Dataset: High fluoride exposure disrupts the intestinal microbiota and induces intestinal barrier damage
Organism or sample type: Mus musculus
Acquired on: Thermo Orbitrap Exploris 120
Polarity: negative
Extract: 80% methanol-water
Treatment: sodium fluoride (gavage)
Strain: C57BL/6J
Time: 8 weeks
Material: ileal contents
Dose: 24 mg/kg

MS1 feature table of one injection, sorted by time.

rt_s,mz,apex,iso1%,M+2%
347,624.3509,1.7e6,-,-
347,478.2924,9.6e5,-,-
347,418.2625,9.4e5,-,-
347,458.0840,3.2e6,21,87
347,456.0497,1.7e6,22,37
347,422.1075,1.7e6,24,57
347,279.7664,1.2e6,-,-
347,749.5346,1.0e6,59,-
347,207.8364,8.3e5,-,-
347,405.2637,7.0e5,-,-
348,410.3266,3.7e6,23,6
348,98.9390,3.1e6,-,-
348,454.0527,2.1e6,-,-
348,407.1885,1.7e6,37,-
348,510.2518,1.6e6,32,-
348,412.1104,1.6e6,26,34
348,233.1542,1.5e6,20,-
348,118.9266,1.5e6,-,-
348,555.2413,1.4e6,36,-
348,417.1443,1.0e6,-,-
348,391.1607,9.8e5,19,-
348,476.2564,9.8e5,32,37
348,462.0777,9.0e5,-,-
348,205.8393,8.1e5,-,-
348,438.1706,7.2e5,31,-
348,371.1522,5.7e5,-,-
348,433.2951,5.5e5,-,-
348,381.3364,5.2e5,-,-
348,365.2299,3.1e6,24,-
348,380.1650,3.0e6,24,-
348,114.9338,2.8e6,-,-
348,329.1881,2.3e6,26,35
348,591.4619,1.5e6,44,-
348,625.3442,1.1e6,39,-
348,391.1420,1.1e6,-,-
348,588.4657,9.5e5,-,-
348,617.4755,7.8e5,48,-
348,705.5294,5.9e5,43,-
348,436.2823,2.6e6,-,-
348,277.7696,1.2e6,19,-
348,489.2848,1.1e6,-,-
348,569.2203,9.0e5,39,-
348,697.4180,8.9e5,36,35
348,194.9054,8.5e5,-,-
348,477.3219,8.1e5,-,-
348,495.0985,7.2e5,36,-
348,416.1418,3.7e6,-,-
348,406.2952,3.3e6,18,-
348,639.3953,1.8e6,33,-
348,506.2206,1.6e6,37,-
348,438.2979,1.5e6,20,-
348,132.8999,1.3e6,-,-
348,418.1385,1.2e6,35,-
348,445.1732,1.0e6,-,-
348,442.2710,6.9e5,-,-
348,583.4570,6.1e5,-,-
348,818.5899,6.1e5,66,-
349,469.2950,2.3e6,34,-
349,457.3321,2.2e6,38,-
349,566.3452,1.5e6,-,-
349,577.3739,5.4e5,36,-
350,317.2115,2.8e6,24,-
350,507.3682,8.8e5,27,-
350,313.2378,7.2e5,19,-
350,466.2909,6.2e5,-,-
350,537.3256,5.8e5,-,-
350,489.2999,1.2e6,28,-
350,524.3348,6.4e5,29,-
350,591.3531,5.3e5,60,-
350,345.2426,2.4e6,24,-
350,493.2984,6.9e5,29,-
351,747.5190,8.5e5,51,-
351,751.5501,5.9e5,50,-
351,101.9335,4.1e6,-,-
351,572.1994,1.1e6,43,37
352,526.3506,2.9e6,31,6
352,907.6078,1.7e6,69,31
352,614.1417,1.3e6,33,107
352,521.2878,1.1e6,34,-
352,321.2428,4.2e6,21,-
352,567.3517,9.3e5,48,11
352,328.2486,2.4e6,21,-
353,428.1741,6.6e5,28,-
353,417.2273,1.3e6,27,-
353,607.3477,5.3e5,38,-
354,284.2226,3.7e6,19,-
354,453.2844,2.1e6,28,4
354,313.2742,6.1e5,24,-
354,367.3209,7.3e5,-,-
354,101.9335,4.1e6,-,-
354,485.3264,3.0e6,33,6
354,465.2847,1.4e6,-,-
354,466.2907,8.6e5,-,-
355,585.2517,5.5e5,45,-
355,505.3005,1.0e6,27,11
355,501.3215,6.6e5,-,-
356,314.1392,8.9e5,21,-
356,677.2989,6.7e5,48,-
356,577.3738,3.6e6,40,-
356,377.2689,8.7e5,30,-
